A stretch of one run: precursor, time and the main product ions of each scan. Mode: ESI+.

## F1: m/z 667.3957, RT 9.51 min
{(148.9975 33); (167.0071 3); (287.0554 8); (387.1503 5); (467.2531 8); (519.4063 11); (520.4086 5); (541.3878 100); (542.3910 43); (543.3931 7); (544.3943 3); (559.3946 8); (560.3994 4); (667.3951 72)}

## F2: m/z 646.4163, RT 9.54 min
{(81.0712 6); (95.0857 9); (109.1018 3); (123.1185 4); (137.1308 6); (147.1185 5); (165.1277 3); (183.0412 11); (257.1769 5); (263.2360 6); (337.2749 10); (519.4070 100); (520.4096 30); (521.4166 8)}

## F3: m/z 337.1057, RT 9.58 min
{(298.3111 100); (299.3131 13); (337.1048 15)}

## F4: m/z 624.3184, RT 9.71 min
{(561.2881 25); (562.2908 11); (593.2788 4); (621.3094 100); (622.0289 5); (622.3124 53)}

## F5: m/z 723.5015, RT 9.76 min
{(123.1170 5); (147.0431 6); (148.9973 100); (150.0037 5); (167.0080 7); (175.1466 5); (183.0421 5); (239.2378 5); (261.2202 5); (263.2325 6); (335.2609 8); (337.1075 16); (443.2552 6); (465.2363 5); (467.2559 7); (549.4860 34); (550.5006 9); (575.5052 19); (576.5101 16); (595.4742 16); (596.4692 8); (597.4863 47); (598.4886 18); (599.5012 34); (600.5073 16); (601.5200 16); (721.4737 16); (723.4988 52)}

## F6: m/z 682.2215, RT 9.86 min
{(494.1548 13); (495.1592 5); (496.1498 6); (520.1334 43); (521.1376 17); (522.1384 22); (523.1373 9); (622.2007 100); (623.2045 41); (624.2001 46); (625.2017 12); (649.1857 5); (682.2203 24)}

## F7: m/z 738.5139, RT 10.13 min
{(121.1014 4); (261.2216 4); (263.2363 4); (337.2732 3); (597.4890 100); (598.4922 42); (599.4970 10)}

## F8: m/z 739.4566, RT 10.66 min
{(111.0455 4); (123.1178 7); (137.0601 37); (137.1309 5); (179.1067 6); (183.0409 7); (193.1204 4); (203.1794 5); (213.1625 4); (221.1920 6); (231.1740 13); (249.1854 30); (277.1798 100); (278.1846 28); (279.1851 4); (295.1958 7); (313.2691 5); (351.2189 9); (550.4915 6); (551.4944 6); (575.5011 4); (599.5051 8); (611.4643 10); (613.4468 84); (614.4505 38); (615.4478 11); (737.5063 7); (737.5663 4)}

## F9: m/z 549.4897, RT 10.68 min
{(94.0676 5); (97.1001 4); (250.2533 15); (254.2484 3); (262.2099 3); (262.2533 100); (263.2610 8); (272.2609 4); (280.2629 27); (281.2699 3); (494.0102 5); (504.4817 4); (516.4794 8); (534.4956 4); (547.2369 6); (549.4904 18)}

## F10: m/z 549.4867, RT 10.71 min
{(81.0707 3); (97.1038 5); (111.1166 3); (245.2290 3); (250.2544 16); (262.2526 100); (263.2561 10); (272.2591 3); (280.2636 23); (494.0088 4); (516.4716 4); (534.4879 5); (549.4922 16)}

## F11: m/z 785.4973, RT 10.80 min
{(123.1174 4); (137.0591 22); (183.0450 5); (184.0751 6); (203.1795 5); (231.1755 10); (249.1852 15); (262.2293 4); (277.1796 84); (278.1818 16); (295.1923 8); (335.2592 6); (337.2765 9); (341.3039 9); (342.3122 4); (601.5215 9); (602.5221 9); (608.5596 11); (609.5680 5); (613.4470 100); (614.4507 42); (615.4547 7); (626.5731 12); (657.5856 4); (659.4923 22); (659.5946 7); (660.4908 14); (785.5073 11)}

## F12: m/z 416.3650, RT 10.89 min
{(150.0681 27); (151.0756 100); (152.0793 9); (177.0913 4); (191.1078 13); (416.3670 26)}

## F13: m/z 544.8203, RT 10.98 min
{(182.0447 26); (218.0672 74); (375.6649 72); (533.2561 100); (534.2495 42)}

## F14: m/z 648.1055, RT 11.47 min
{(337.1062 25); (338.1022 6); (380.2484 7); (523.4357 13); (525.4520 6); (648.1052 100)}

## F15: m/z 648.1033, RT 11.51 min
{(337.1035 20); (523.4336 9); (524.4453 7); (621.4273 4); (648.1057 100)}

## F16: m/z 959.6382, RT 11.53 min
{(157.1237 4); (591.3679 3); (649.4211 4); (707.4571 6); (765.4988 3); (881.5981 3); (957.1602 6); (957.6630 6); (959.6404 100)}

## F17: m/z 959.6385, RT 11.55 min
{(475.2900 7); (533.3306 5); (591.3926 5); (649.4197 4); (765.4863 4); (823.5295 6); (957.1628 4); (957.6621 5); (959.6414 100)}

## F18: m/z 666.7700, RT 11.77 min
{(525.3461 10); (664.4622 14); (666.7737 100)}

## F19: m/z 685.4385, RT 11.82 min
{(685.4383 100)}

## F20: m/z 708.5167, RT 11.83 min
{(439.2047 10); (440.2143 3); (495.2687 67); (496.2719 19); (497.2748 4); (551.3305 83); (552.3342 28); (553.3340 6); (607.3926 100); (608.3943 45); (609.4023 7); (663.4551 89); (664.4590 46); (665.4639 11); (687.4727 5); (688.4777 5)}

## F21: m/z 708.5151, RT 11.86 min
{(439.2061 15); (495.2673 67); (496.2704 21); (497.2732 5); (551.3312 96); (552.3326 36); (553.3361 5); (607.3925 100); (608.3951 41); (609.3970 8); (663.4535 86); (664.4593 53); (665.4592 8); (687.4716 3); (708.5119 5)}

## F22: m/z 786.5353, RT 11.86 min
{(123.0921 21); (124.0875 100); (125.0834 36); (495.2671 14); (496.2774 5); (551.3320 21); (552.3345 7); (607.3917 25); (608.3940 10); (663.4541 21); (664.4567 12)}

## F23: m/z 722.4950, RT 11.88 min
{(148.9955 3); (495.2674 16); (496.2706 4); (551.3292 18); (552.3361 7); (597.4857 3); (607.3925 15); (608.3952 6); (663.4557 14); (664.4614 5); (685.4372 100); (686.4403 30)}

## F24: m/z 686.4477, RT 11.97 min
{(670.7867 10); (686.4500 100)}

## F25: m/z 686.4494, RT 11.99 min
{(157.1216 5); (452.2902 6); (670.7872 8); (671.1124 5); (686.4523 100)}

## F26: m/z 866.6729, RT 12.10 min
{(673.4851 1); (799.4922 1); (800.4827 1); (863.5007 1); (866.6709 100)}

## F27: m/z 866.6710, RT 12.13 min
{(639.4907 2); (673.4824 2); (799.4844 2); (863.5083 2); (866.6700 100)}

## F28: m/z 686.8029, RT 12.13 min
{(615.4971 24); (616.5009 16); (617.5043 6); (686.8013 100)}

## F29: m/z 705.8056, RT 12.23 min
{(452.2884 5); (649.4122 6); (690.1353 5); (705.8025 100)}

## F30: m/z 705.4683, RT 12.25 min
{(690.1308 9); (690.4619 9); (705.4646 100)}

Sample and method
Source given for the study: food metagenome
MS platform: maXis
Material: thai pepper
Method: dilution 1x
Data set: GFOP - subsets - Qemistree
Accession: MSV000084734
